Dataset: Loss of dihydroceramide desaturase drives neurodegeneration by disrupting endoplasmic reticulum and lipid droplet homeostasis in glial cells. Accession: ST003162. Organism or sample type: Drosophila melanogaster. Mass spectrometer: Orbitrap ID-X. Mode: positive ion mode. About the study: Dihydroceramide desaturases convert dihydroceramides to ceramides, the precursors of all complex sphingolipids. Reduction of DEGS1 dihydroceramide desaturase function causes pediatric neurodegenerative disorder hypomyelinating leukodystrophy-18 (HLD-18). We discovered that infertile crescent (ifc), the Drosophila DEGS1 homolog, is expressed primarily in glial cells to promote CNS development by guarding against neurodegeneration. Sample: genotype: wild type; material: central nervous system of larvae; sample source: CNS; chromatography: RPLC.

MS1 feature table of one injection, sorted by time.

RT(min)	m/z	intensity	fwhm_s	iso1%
16.93	917.487	7.8e4	10	-
16.93	818.638	7.2e4	5	-
16.93	841.463	6.6e4	2	-
16.93	792.461	4.0e4	2	-
16.93	1492.580	3.9e4	2	-
16.94	825.475	6.6e4	9	-
16.94	770.606	2.0e5	6	61
16.95	718.573	2.9e5	3	73
16.95	831.641	2.8e5	6	25
16.95	1456.544	7.0e4	5	112
16.95	1449.063	5.5e4	6	-
16.95	1466.032	4.9e4	7	142
16.96	718.586	2.0e5	6	36
16.96	757.497	1.6e5	7	-
16.96	1459.553	1.5e5	6	-
16.96	1107.768	1.4e5	5	-
16.96	1455.542	1.0e5	6	97
16.96	786.513	6.1e4	7	-
16.96	1477.023	5.8e4	6	-
16.96	520.436	5.4e4	13	-
16.96	665.583	5.2e4	5	-
16.96	777.612	4.7e4	4	-
16.96	807.649	1.8e5	6	-
16.96	718.489	1.1e5	6	-
16.96	718.596	1.1e5	5	-
16.96	1447.057	8.2e4	5	-
16.96	652.484	6.8e4	6	120
16.96	865.650	5.6e4	6	79
16.96	1478.527	4.2e4	6	-
16.97	791.627	1.9e5	6	42
16.97	803.494	1.4e5	8	-
16.97	756.553	9.4e4	4	-
16.97	1108.269	7.2e4	7	-
16.98	784.585	2.0e5	9	-
16.98	1096.777	1.7e5	5	74
16.98	1448.060	1.6e5	5	-
16.98	1467.536	6.8e4	5	-
16.98	1172.800	4.2e4	6	-
16.98	1495.999	4.1e4	6	-
16.98	1110.275	3.9e4	4	103
